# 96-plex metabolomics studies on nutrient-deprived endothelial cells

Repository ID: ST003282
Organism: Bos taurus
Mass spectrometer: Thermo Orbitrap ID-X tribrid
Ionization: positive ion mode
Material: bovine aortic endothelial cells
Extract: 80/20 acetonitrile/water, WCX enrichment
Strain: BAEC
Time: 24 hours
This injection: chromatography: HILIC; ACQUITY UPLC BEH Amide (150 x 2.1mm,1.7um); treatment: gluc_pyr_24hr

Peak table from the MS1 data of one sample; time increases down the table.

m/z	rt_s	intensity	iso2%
226.235	1260	2.6e5	-
223.231	1260	1.3e5	-
222.232	1260	1.2e5	-
228.297	1260	1.2e5	-
225.255	1260	1.2e5	-
224.222	1260	4.4e5	-
225.270	1260	1.5e5	-
222.219	1261	3.0e5	-
230.275	1261	1.7e5	-
226.280	1261	1.7e5	-
228.288	1261	1.1e5	-
223.238	1261	1.1e5	-
222.227	1262	1.9e5	-
230.213	1262	1.3e5	-
225.188	1262	1.2e5	-
228.292	1263	1.3e5	-
228.264	1263	3.5e5	-
229.210	1263	1.7e5	-
224.276	1264	2.7e5	-
222.252	1264	3.0e5	-
221.217	1264	2.7e5	-
225.285	1264	2.1e5	-
223.273	1264	1.8e5	-
226.191	1264	1.3e5	-
224.279	1265	2.7e5	-
225.270	1265	2.1e5	-
225.256	1265	1.5e5	-
229.298	1265	1.2e5	-
227.284	1266	3.4e5	-
227.200	1266	1.4e5	-
226.272	1266	1.4e5	-
224.252	1266	1.7e5	-
226.279	1266	1.4e5	-
223.257	1266	1.2e5	-
225.283	1267	2.0e5	-
222.264	1267	2.9e5	-
225.255	1267	1.3e5	-
222.251	1268	6.7e5	-
223.267	1268	2.7e5	-
223.175	1268	2.6e5	-
222.261	1268	1.9e5	-
228.204	1268	1.8e5	-
226.289	1268	1.8e5	-
223.208	1268	1.7e5	12
230.213	1268	1.7e5	-
225.188	1268	1.5e5	-
230.216	1268	1.3e5	-
226.286	1268	1.3e5	-
222.247	1268	3.1e5	-
223.205	1268	2.1e5	10
227.200	1268	1.6e5	-
229.209	1269	3.3e5	-
223.259	1269	2.6e5	-
224.211	1269	2.3e5	-
230.314	1269	2.2e5	-
229.207	1269	1.8e5	-
222.221	1269	1.6e5	-
226.191	1269	3.8e5	25
225.265	1269	2.2e5	-
226.277	1269	1.6e5	-
226.272	1270	1.1e6	-
227.295	1270	4.4e5	29
222.247	1270	3.8e5	-
224.268	1270	2.8e5	-
228.293	1270	6.4e5	4
228.252	1270	1.8e5	14
226.280	1270	1.7e5	-
230.314	1271	2.7e5	-
222.256	1271	2.5e5	-
222.252	1271	1.5e5	-
224.145	1272	4.9e5	-
227.285	1273	1.0e6	-
226.272	1274	2.4e5	-
221.218	1275	1.1e5	-
227.284	1276	3.9e5	-
230.324	1283	1.1e5	-
223.172	1284	6.2e5	-
223.248	1285	1.3e5	9
223.172	1285	5.9e5	-
227.268	1289	3.5e5	-
223.248	1290	1.2e5	-
227.245	1290	4.6e5	2
222.330	1290	1.3e5	-
227.268	1292	5.4e5	-
226.239	1292	1.1e5	-
228.278	1292	2.1e5	-
222.331	1292	1.7e5	-
224.258	1293	2.9e5	9
227.246	1295	7.7e5	1
226.271	1295	2.0e5	-
224.250	1296	3.2e5	10
222.237	1297	2.4e5	-
226.239	1297	1.4e5	-
221.246	1297	4.9e5	-
224.250	1298	3.3e5	-
224.258	1299	3.0e5	-
222.237	1299	4.3e5	5
229.281	1299	2.7e5	-
225.264	1299	1.1e5	-
221.243	1300	7.3e5	-
227.274	1300	5.9e5	-
227.271	1300	3.0e5	-
226.271	1300	7.4e5	-
224.268	1300	7.2e5	-
223.259	1300	5.1e5	-
221.326	1300	1.7e5	-
225.188	1300	1.4e5	-
225.268	1301	4.4e5	-
226.274	1301	4.2e5	-
222.243	1301	3.7e5	-
223.246	1301	1.3e5	-
221.230	1301	1.1e5	-
223.258	1301	5.4e5	-
230.293	1301	2.6e5	-
223.253	1301	1.2e5	-
222.238	1302	3.8e5	-
223.259	1303	4.6e5	-
223.249	1303	1.8e5	-
221.247	1303	1.7e5	-
221.248	1303	3.2e5	-
230.224	1303	3.0e5	-
225.264	1303	1.6e5	-
221.260	1303	1.2e5	-
223.273	1304	2.8e5	-
229.218	1304	2.4e5	-
225.270	1304	1.7e5	-
229.301	1304	1.2e5	-
226.275	1305	3.6e5	-
229.221	1305	3.1e5	-
223.172	1305	1.7e5	-
230.216	1305	4.6e5	-
224.268	1305	4.5e5	-
224.249	1305	3.9e5	-
230.224	1305	2.9e5	-
222.243	1305	2.4e5	-
227.114	1306	1.3e5	-
222.255	1307	8.6e5	-
227.261	1307	4.8e5	-
224.251	1307	1.7e5	-
223.248	1307	4.1e5	-
226.255	1307	1.3e5	-
230.216	1308	7.4e5	-
225.294	1309	3.0e5	-
228.209	1309	2.5e5	27
227.285	1309	8.6e5	4
228.294	1309	5.0e5	-
223.260	1309	2.2e5	-
224.269	1309	2.2e5	-
224.291	1309	1.3e5	-
229.301	1310	4.4e5	-
220.241	1311	2.8e5	-
220.244	1311	2.8e5	-
224.272	1311	2.5e5	-
225.276	1312	8.3e5	-
226.272	1312	3.7e5	-
226.255	1312	2.2e5	-
227.306	1312	2.1e5	-
228.284	1313	6.5e5	-
228.294	1313	4.2e5	-
225.260	1313	2.5e5	-
223.248	1313	2.3e5	-
227.261	1313	2.1e5	-
223.239	1313	1.2e5	-
221.264	1315	5.0e5	-
222.264	1315	6.4e5	-
227.278	1315	2.6e5	-
220.269	1315	1.3e5	-
221.270	1316	2.4e5	-
227.278	1316	1.8e5	-
225.266	1316	1.2e5	-
230.234	1317	2.4e5	-
220.278	1317	1.9e5	-
221.272	1317	1.3e5	-
220.254	1317	1.3e5	-
222.273	1317	1.2e5	-
222.269	1317	7.8e5	-
220.245	1317	2.2e5	-
220.257	1317	2.2e5	-
220.272	1317	1.7e5	-
221.284	1317	1.7e5	-
222.290	1318	1.4e5	-
220.248	1318	1.3e5	-
220.273	1318	1.2e5	-
221.278	1318	1.2e5	-
223.273	1319	5.4e5	-
226.268	1319	2.5e5	-
227.279	1319	1.4e5	-
221.279	1319	1.2e5	-
221.284	1320	1.3e5	-
228.295	1320	1.2e5	-
227.270	1320	2.4e5	-
228.283	1320	2.3e5	-
223.263	1320	1.3e5	-
230.304	1320	1.2e5	-
225.285	1321	6.8e5	-
229.298	1321	4.2e5	-
228.291	1321	3.0e5	-
227.288	1321	2.1e5	-
228.288	1321	2.0e5	-
229.283	1321	1.7e5	-
230.289	1321	1.6e5	-
223.254	1321	1.6e5	-
227.258	1321	1.5e5	-
224.279	1321	7.5e5	-
226.276	1321	7.0e5	-
225.273	1321	5.6e5	-
226.279	1321	2.7e5	-
225.282	1321	2.5e5	-
224.276	1322	5.0e5	-
225.249	1322	4.0e5	-
221.257	1322	3.8e5	-
223.276	1322	3.1e5	-
226.245	1322	2.2e5	-
230.301	1322	1.2e5	-
227.258	1322	2.2e5	-
227.249	1323	4.5e5	-
224.239	1323	3.5e5	-
225.288	1323	2.3e5	-
224.233	1323	2.0e5	-
226.288	1323	2.0e5	-
230.280	1323	1.9e5	-
222.251	1323	9.2e5	-
226.254	1323	4.5e5	-
230.268	1323	3.5e5	-
226.245	1323	2.7e5	-
225.248	1324	4.2e5	-
226.291	1324	1.3e5	-
227.270	1324	3.7e5	-
229.292	1324	1.6e5	-
230.309	1324	1.2e5	-
224.266	1325	3.0e5	-
224.251	1325	2.1e5	-
224.233	1325	1.8e5	-
226.273	1325	4.0e5	-
225.250	1325	2.7e5	-
229.283	1325	1.9e5	-
224.261	1325	1.5e5	-
223.172	1326	5.2e5	-
223.245	1326	2.2e5	-
222.251	1327	4.1e5	-
226.267	1327	4.1e5	-
227.270	1327	4.6e5	20
224.280	1327	1.2e5	-
229.292	1328	2.4e5	-
230.280	1328	2.3e5	-
222.251	1328	3.2e5	-
224.253	1328	2.9e5	-
227.264	1328	1.7e5	-
223.238	1328	1.4e5	-
228.316	1329	1.9e5	50
227.271	1329	2.9e5	-
224.268	1329	2.4e5	-
227.265	1329	1.5e5	-
223.240	1329	1.4e5	-
225.271	1330	2.8e5	-
224.243	1330	2.2e5	-
223.221	1330	1.4e5	-
230.241	1330	1.3e5	-
226.258	1330	1.2e5	-
225.254	1330	1.3e5	-
222.217	1331	1.1e5	-
224.269	1331	4.4e5	-
228.316	1331	3.9e5	-
225.252	1331	1.9e5	-
222.264	1332	1.6e5	-
224.252	1332	2.6e5	-
226.282	1332	2.2e5	-
229.271	1332	1.5e5	-
226.303	1333	5.8e5	7
228.316	1334	7.1e5	33
227.252	1334	1.5e5	-
227.258	1334	1.4e5	-
228.296	1334	1.2e5	-
226.252	1334	1.5e5	-
224.251	1335	4.7e5	-
222.307	1335	1.6e5	-
225.248	1335	1.5e5	-
225.269	1335	1.1e6	-
229.283	1336	8.4e5	-
223.248	1336	5.1e5	-
225.273	1336	5.0e5	-
223.245	1336	4.4e5	-
228.295	1336	4.1e5	-
221.316	1336	1.9e5	-
230.308	1336	1.6e5	-
227.252	1336	1.6e5	21
221.335	1336	9.1e5	-
221.251	1336	4.6e5	-
222.310	1336	1.1e5	-
230.280	1337	3.8e5	-
224.270	1337	2.0e5	-
230.305	1337	1.3e5	-
226.273	1337	1.3e5	-
214.276	1337	8.2e5	-
215.282	1337	6.4e5	-
216.288	1337	3.4e5	-
223.332	1337	1.5e5	-
227.270	1338	5.6e5	-
230.289	1338	4.2e5	-
223.222	1338	3.3e5	-
229.301	1338	2.8e5	-
227.273	1338	2.4e5	-
227.289	1338	2.0e5	-
226.249	1338	1.5e5	-
229.298	1338	1.5e5	-
222.257	1338	1.3e5	-
217.286	1338	9.3e5	-
217.300	1338	6.7e5	-
214.273	1338	1.2e5	-
226.267	1339	7.0e5	-
230.277	1339	5.6e5	-
228.276	1339	4.2e5	-
224.338	1339	2.2e5	-
226.238	1339	1.8e5	-
227.250	1339	1.4e5	-
217.291	1339	2.4e5	-
217.306	1339	1.5e5	-
222.219	1339	1.5e5	-
219.329	1339	1.3e5	-
229.271	1340	7.5e5	-
227.261	1340	4.3e5	-
228.264	1340	4.0e5	-
230.286	1340	4.0e5	-
228.267	1340	3.4e5	-
226.255	1340	3.0e5	-
225.249	1340	2.8e5	-
227.253	1340	1.9e5	-
223.328	1340	1.7e5	-
223.347	1340	1.4e5	-
228.273	1340	1.3e5	-
225.274	1340	1.3e5	-
225.234	1340	1.3e5	-
224.247	1340	1.2e5	-
218.300	1340	6.1e5	-
222.251	1340	4.1e5	-
216.283	1340	2.8e5	-
215.303	1340	2.3e5	-
215.301	1340	1.3e5	-
229.280	1341	4.3e5	-
224.324	1341	2.6e5	-
229.302	1341	1.9e5	-
224.228	1341	1.5e5	-
219.317	1341	9.5e5	-
216.307	1341	8.6e5	-
218.311	1341	5.3e5	-
217.313	1341	4.7e5	-
215.292	1341	3.0e5	-
222.216	1341	2.8e5	-
227.270	1342	3.4e5	-
223.348	1342	2.2e5	-
224.339	1342	2.2e5	-
226.283	1342	1.4e5	-
230.310	1342	1.2e5	-
217.286	1342	1.0e6	-
215.298	1342	6.3e5	-
216.280	1342	4.1e5	-
220.235	1342	3.4e5	-
217.293	1342	2.7e5	-
214.300	1342	2.6e5	-
217.296	1342	1.9e5	-
214.261	1342	1.9e5	-
228.267	1343	2.8e5	-
229.294	1343	2.3e5	-
222.218	1343	2.0e5	-
220.323	1343	9.7e5	22
218.304	1343	8.4e5	-
215.279	1343	7.2e5	-
219.310	1343	7.2e5	-
218.298	1343	5.5e5	-
222.251	1343	4.4e5	-
219.304	1343	4.3e5	-
219.293	1343	3.9e5	-
220.308	1343	3.4e5	-
219.320	1343	3.3e5	-
219.307	1343	2.8e5	-
216.300	1343	2.4e5	-
216.302	1343	1.9e5	-
216.141	1343	1.7e5	-
217.304	1343	1.5e5	-
229.196	1344	3.3e5	-
226.285	1344	3.0e5	-
230.209	1344	2.1e5	-
222.311	1344	1.6e5	-
216.307	1344	6.1e5	-
218.247	1344	6.0e5	-
223.264	1344	4.9e5	-
217.222	1344	4.6e5	-
215.270	1344	3.2e5	-
215.307	1344	1.7e5	-
222.344	1344	1.7e5	-
226.279	1345	8.5e5	-
227.285	1345	7.1e5	-
225.272	1345	6.1e5	27
228.298	1345	5.5e5	-
229.304	1345	2.9e5	-
224.266	1345	2.6e5	-
224.270	1345	2.6e5	-
225.279	1345	1.5e5	-
215.273	1345	2.9e5	-
222.342	1345	2.7e5	-
